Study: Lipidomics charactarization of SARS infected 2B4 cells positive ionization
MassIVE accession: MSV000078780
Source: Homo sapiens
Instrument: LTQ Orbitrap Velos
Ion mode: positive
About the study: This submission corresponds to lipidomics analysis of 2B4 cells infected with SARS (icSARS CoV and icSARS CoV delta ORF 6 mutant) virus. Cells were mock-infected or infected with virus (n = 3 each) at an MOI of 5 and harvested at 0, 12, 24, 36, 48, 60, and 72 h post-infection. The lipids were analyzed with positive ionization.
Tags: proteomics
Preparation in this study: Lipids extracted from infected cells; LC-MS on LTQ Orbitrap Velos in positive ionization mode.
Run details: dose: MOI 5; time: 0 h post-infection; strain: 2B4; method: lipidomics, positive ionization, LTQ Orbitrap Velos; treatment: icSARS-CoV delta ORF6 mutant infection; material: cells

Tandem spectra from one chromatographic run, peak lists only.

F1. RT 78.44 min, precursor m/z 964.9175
  (579.5601; 428)
  (607.6638; 481)
  (635.7452; 96)
  (663.6567; 999)
  (691.7784; 335)
  (947.6828; 69)

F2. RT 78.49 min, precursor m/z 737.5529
  (184.0765; 160)
  (263.2081; 999)
  (265.3269; 64)
  (266.1627; 45)
  (303.3469; 61)
  (379.3019; 57)
  (455.2704; 50)
  (475.2971; 247)
  (481.4608; 45)
  (484.1271; 46)
  (519.5237; 113)
  (564.3466; 46)
  (598.5356; 58)
  (601.6070; 111)
  (602.3319; 51)
  (603.7087; 84)
  (608.4907; 59)
  (613.6390; 275)
  (639.6291; 93)
  (663.5732; 402)
  (675.6505; 62)
  (676.5993; 77)
  (677.3109; 73)
  (679.5175; 48)
  (681.5515; 65)
  (693.3779; 43)
  (719.7556; 604)
  (720.6171; 193)

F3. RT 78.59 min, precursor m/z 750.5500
  (184.1489; 52)
  (359.3203; 82)
  (361.3569; 161)
  (364.2383; 999)
  (365.3710; 112)
  (387.2738; 523)
  (387.9143; 50)
  (390.3348; 839)
  (392.3262; 286)
  (609.5757; 165)
  (626.6411; 47)
  (707.6489; 152)
  (732.6995; 420)

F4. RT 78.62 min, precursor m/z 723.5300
  (359.2793; 53)
  (364.2935; 172)
  (365.3420; 75)
  (577.5576; 77)
  (597.4401; 107)
  (599.6176; 999)
  (600.5115; 50)
  (608.5298; 67)
  (625.6113; 49)
  (664.5236; 171)
  (680.4393; 44)
  (705.5278; 111)
  (706.6187; 316)

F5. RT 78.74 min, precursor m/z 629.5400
  (267.2376; 44)
  (271.2172; 125)
  (289.2614; 49)
  (341.2903; 999)
  (342.2578; 408)
  (343.3910; 247)
  (345.2606; 242)

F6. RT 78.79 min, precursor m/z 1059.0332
  (393.9971; 227)
  (431.9098; 120)
  (455.0736; 367)
  (459.1169; 135)
  (603.5895; 573)
  (617.4678; 369)
  (656.0878; 193)
  (662.7755; 275)
  (686.0887; 325)
  (719.4103; 350)
  (730.0403; 298)
  (731.1068; 105)
  (735.6434; 294)
  (759.7663; 248)
  (774.9178; 161)
  (776.7387; 216)
  (799.6949; 205)
  (806.6211; 497)
  (818.6303; 186)
  (838.3511; 452)
  (840.6887; 436)
  (884.8654; 294)
  (922.8300; 262)
  (982.1901; 311)
  (984.6384; 141)
  (998.9362; 157)
  (1022.7155; 192)
  (1041.2625; 999)

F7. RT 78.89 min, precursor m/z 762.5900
  (184.0216; 999)
  (185.0179; 219)
  (186.1161; 121)
  (378.2647; 41)
  (577.5640; 141)
  (621.7819; 48)

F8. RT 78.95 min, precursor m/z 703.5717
  (184.0172; 999)
  (340.2795; 45)
  (364.2749; 125)
  (365.3734; 135)
  (685.5644; 233)

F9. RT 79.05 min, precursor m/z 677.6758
  (127.0953; 106)
  (141.1674; 86)
  (155.1004; 192)
  (183.1763; 270)
  (184.1564; 120)
  (197.1585; 260)
  (225.2226; 285)
  (253.2181; 87)
  (267.2203; 653)
  (291.2532; 76)
  (308.3729; 219)
  (325.2875; 230)
  (351.3763; 66)
  (364.4429; 114)
  (365.2704; 64)
  (369.3835; 65)
  (375.3908; 362)
  (393.4224; 735)
  (402.4436; 56)
  (409.4051; 107)
  (579.5577; 109)
  (591.2021; 54)
  (617.4617; 999)
  (620.2499; 108)
  (621.4747; 563)
  (659.6368; 799)
  (660.5022; 998)
  (661.4341; 438)

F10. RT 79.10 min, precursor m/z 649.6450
  (169.1761; 93)
  (195.1091; 86)
  (197.1394; 375)
  (225.1757; 155)
  (239.2348; 394)
  (240.2346; 129)
  (253.3071; 340)
  (281.1833; 216)
  (295.2823; 216)
  (297.2224; 117)
  (309.3556; 112)
  (322.3238; 82)
  (337.3118; 337)
  (341.1835; 90)
  (375.3760; 296)
  (384.3748; 92)
  (393.4526; 370)
  (424.4148; 83)
  (587.3999; 102)
  (588.2913; 103)
  (589.3798; 166)
  (593.4698; 315)
  (607.7748; 92)
  (619.5189; 139)
  (631.5912; 999)
  (632.5195; 283)
  (633.4428; 122)
  (641.4304; 96)

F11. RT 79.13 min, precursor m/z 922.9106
  (293.2436; 126)
  (298.9401; 126)
  (311.2354; 261)
  (529.6089; 129)
  (555.5041; 104)
  (565.5684; 113)
  (575.6950; 183)
  (577.5892; 869)
  (594.2650; 150)
  (603.6779; 178)
  (621.7689; 129)
  (623.6243; 161)
  (635.7847; 217)
  (639.6083; 193)
  (641.3594; 122)
  (642.6573; 150)
  (649.6670; 361)
  (661.6994; 105)
  (663.6069; 461)
  (667.8354; 119)
  (677.6564; 131)
  (821.6061; 197)
  (834.3976; 168)
  (837.6286; 154)
  (862.7624; 128)
  (863.6937; 154)
  (904.3331; 105)
  (905.7405; 999)

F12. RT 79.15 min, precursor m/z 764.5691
  (184.0141; 378)
  (378.4350; 204)
  (387.4289; 162)
  (421.2885; 41)
  (491.3667; 49)
  (493.4904; 203)
  (521.4490; 109)
  (618.7513; 48)
  (622.5832; 40)
  (623.5603; 999)
  (629.4750; 62)
  (649.5186; 53)
  (704.4556; 41)
  (705.5571; 105)
  (746.7002; 220)
  (747.6440; 109)

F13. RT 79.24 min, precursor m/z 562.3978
  (229.1009; 169)
  (237.2235; 293)
  (255.2329; 188)
  (268.0613; 136)
  (292.2713; 138)
  (312.2867; 141)
  (323.2513; 207)
  (324.3143; 206)
  (404.3750; 165)
  (412.4101; 133)
  (416.3145; 136)
  (426.7239; 219)
  (447.2890; 150)
  (464.1792; 160)
  (496.8510; 191)
  (503.2479; 360)
  (504.4468; 179)
  (506.2847; 154)
  (509.5221; 151)
  (512.6033; 175)
  (520.9813; 155)
  (526.5387; 201)
  (527.3081; 136)
  (532.4155; 176)
  (535.1708; 215)
  (544.4541; 999)
  (545.4242; 568)
  (546.2318; 139)

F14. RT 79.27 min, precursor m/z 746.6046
  (184.0178; 999)
  (605.5769; 976)
  (703.5920; 178)
  (704.4598; 59)

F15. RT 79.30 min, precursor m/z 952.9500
  (299.0223; 59)
  (585.6893; 132)
  (603.5424; 63)
  (604.7080; 84)
  (605.5233; 235)
  (607.5760; 516)
  (625.4273; 98)
  (628.5605; 57)
  (631.7971; 123)
  (651.6213; 186)
  (653.6285; 176)
  (669.7073; 53)
  (670.8095; 59)
  (671.6192; 143)
  (683.6177; 110)
  (692.5950; 57)
  (693.8441; 128)
  (710.5661; 124)
  (768.8337; 78)
  (806.4547; 70)
  (867.7047; 104)
  (892.8561; 70)
  (917.3881; 76)
  (920.5686; 54)
  (923.7436; 82)
  (934.9609; 93)
  (935.8895; 823)
  (952.9501; 999)

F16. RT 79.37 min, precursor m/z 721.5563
  (184.0084; 999)
  (185.0172; 158)
  (439.1909; 47)
  (469.2731; 46)
  (483.4099; 62)
  (559.4803; 48)
  (575.5057; 102)
  (595.3778; 852)
  (596.2870; 95)
  (597.5602; 421)
  (606.4310; 800)
  (621.5753; 47)
  (646.8354; 59)
  (661.5173; 321)
  (703.7188; 125)
  (704.4493; 354)
  (707.3984; 40)

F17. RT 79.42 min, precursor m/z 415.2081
  (119.0617; 999)
  (127.1022; 75)
  (133.0482; 49)
  (277.1488; 112)
  (295.0938; 273)
  (397.3205; 77)

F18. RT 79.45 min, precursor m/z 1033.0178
  (311.3329; 204)
  (449.2711; 127)
  (458.3504; 308)
  (463.2523; 100)
  (519.4349; 166)
  (646.2843; 98)
  (673.8845; 487)
  (675.6302; 181)
  (695.2982; 101)
  (709.5345; 111)
  (722.7703; 117)
  (729.7838; 124)
  (733.2492; 289)
  (751.7235; 148)
  (772.5935; 251)
  (812.7615; 136)
  (838.6084; 91)
  (860.6434; 314)
  (896.6016; 208)
  (901.3868; 251)
  (909.6685; 93)
  (919.6634; 152)
  (925.8035; 99)
  (933.8599; 249)
  (945.7883; 189)
  (947.5901; 999)
  (948.6206; 533)
  (997.2701; 324)

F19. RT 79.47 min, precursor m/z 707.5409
  (177.0543; 57)
  (184.0157; 999)
  (185.1502; 264)
  (321.9257; 58)
  (513.4780; 45)
  (560.5887; 43)
  (583.6607; 141)
  (591.8373; 87)
  (592.5887; 266)
  (595.3757; 73)
  (606.5274; 101)
  (609.5294; 43)
  (689.7358; 135)

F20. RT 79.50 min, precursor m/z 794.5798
  (184.0105; 716)
  (199.0020; 40)
  (457.3500; 116)
  (465.3384; 45)
  (495.5069; 116)
  (509.6794; 64)
  (521.4936; 404)
  (523.4775; 585)
  (535.5665; 120)
  (537.5974; 161)
  (549.5145; 371)
  (551.5566; 99)
  (577.6958; 40)
  (653.5767; 999)
  (735.6969; 486)
  (776.5486; 150)
  (777.7064; 132)

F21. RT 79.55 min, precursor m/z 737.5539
  (184.0704; 90)
  (185.1196; 107)
  (186.0801; 73)
  (245.2446; 81)
  (263.2710; 999)
  (301.3526; 99)
  (339.2501; 51)
  (379.1968; 49)
  (481.3727; 44)
  (484.1133; 61)
  (497.3369; 40)
  (591.8141; 158)
  (601.5056; 101)
  (603.1283; 53)
  (611.5569; 49)
  (612.5891; 40)
  (613.5854; 217)
  (632.4261; 61)
  (639.6779; 62)
  (663.4065; 289)
  (664.7491; 112)
  (681.6321; 42)
  (702.7617; 62)

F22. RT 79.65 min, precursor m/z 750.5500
  (266.2750; 52)
  (359.3803; 133)
  (361.2650; 231)
  (364.2557; 999)
  (365.2417; 47)
  (366.3219; 42)
  (387.2721; 489)
  (390.2695; 655)
  (392.3164; 303)
  (609.6591; 133)
  (626.7269; 59)
  (707.6094; 109)
  (732.6808; 374)

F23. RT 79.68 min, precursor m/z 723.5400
  (359.3448; 41)
  (364.3444; 51)
  (365.3837; 56)
  (577.6840; 72)
  (597.5051; 55)
  (599.6095; 999)
  (600.6446; 48)
  (607.4157; 42)
  (625.5798; 125)
  (663.5580; 50)
  (664.5931; 245)
  (705.7071; 64)
  (706.6291; 185)

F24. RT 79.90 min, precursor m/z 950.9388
  (311.2003; 99)
  (503.4002; 104)
  (537.5222; 136)
  (551.7580; 161)
  (565.5818; 267)
  (603.6456; 172)
  (604.7180; 124)
  (605.7137; 999)
  (610.7438; 106)
  (620.6661; 103)
  (631.7146; 400)
  (649.6226; 514)
  (651.9105; 243)
  (663.7987; 256)
  (667.5754; 114)
  (677.6796; 418)
  (689.8029; 153)
  (691.5642; 280)
  (705.8395; 141)
  (709.7769; 134)
  (726.7000; 119)
  (775.2886; 223)
  (791.4505; 87)
  (820.0049; 137)
  (865.7127; 118)
  (892.7155; 205)
  (932.6705; 114)
  (933.8712; 663)

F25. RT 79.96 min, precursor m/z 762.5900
  (183.9959; 999)
  (184.9879; 309)
  (186.0819; 88)
  (577.5798; 153)
  (745.3843; 41)

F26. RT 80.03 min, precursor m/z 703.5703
  (184.0203; 999)
  (340.3574; 41)
  (364.2467; 115)
  (365.3222; 90)
  (605.6774; 46)
  (685.6575; 192)

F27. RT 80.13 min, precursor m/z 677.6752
  (169.0919; 141)
  (183.1827; 144)
  (228.1587; 52)
  (267.2596; 53)
  (283.2280; 144)
  (291.3277; 106)
  (309.3218; 312)
  (325.2870; 136)
  (331.4101; 65)
  (369.3639; 77)
  (370.3842; 110)
  (375.3306; 287)
  (438.6891; 70)
  (481.2940; 49)
  (497.5136; 68)
  (514.9987; 99)
  (531.5680; 87)
  (532.5479; 254)
  (551.6716; 55)
  (575.4330; 63)
  (587.5999; 86)
  (593.4385; 51)
  (617.5150; 450)
  (621.3520; 351)
  (629.2575; 161)
  (659.1361; 230)
  (660.2101; 999)
  (661.2952; 413)

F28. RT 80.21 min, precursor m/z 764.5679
  (183.9922; 317)
  (185.0516; 75)
  (297.2687; 41)
  (368.6684; 43)
  (378.2933; 260)
  (387.4576; 56)
  (465.4176; 42)
  (467.3969; 60)
  (479.5556; 42)
  (493.5665; 126)
  (502.2701; 51)
  (521.5591; 177)
  (523.6272; 40)
  (555.4211; 45)
  (573.3895; 53)
  (577.6324; 102)
  (579.6290; 129)
  (623.5145; 999)
  (640.7429; 61)
  (679.8668; 44)
  (705.6512; 157)
  (721.5237; 50)
  (722.5716; 57)
  (729.5117; 85)
  (730.2533; 48)
  (730.9191; 45)
  (746.5904; 170)
  (747.5486; 122)

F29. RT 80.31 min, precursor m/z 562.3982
  (151.1297; 58)
  (195.1834; 177)
  (228.2314; 82)
  (253.9077; 91)
  (255.2286; 252)
  (280.3498; 61)
  (326.2975; 293)
  (367.4128; 200)
  (377.3423; 65)
  (401.3681; 60)
  (426.2994; 170)
  (427.6905; 169)
  (441.2770; 83)
  (446.4625; 169)
  (450.3443; 166)
  (475.0455; 209)
  (477.0795; 92)
  (480.2972; 58)
  (484.3461; 71)
  (485.3426; 69)
  (506.3795; 230)
  (520.2375; 125)
  (520.9491; 228)
  (526.9058; 140)
  (528.4741; 240)
  (535.2229; 157)
  (544.5157; 999)
  (545.3824; 493)

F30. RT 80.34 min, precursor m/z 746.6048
  (184.0090; 999)
  (605.5933; 999)
  (703.5886; 140)
  (704.6311; 44)
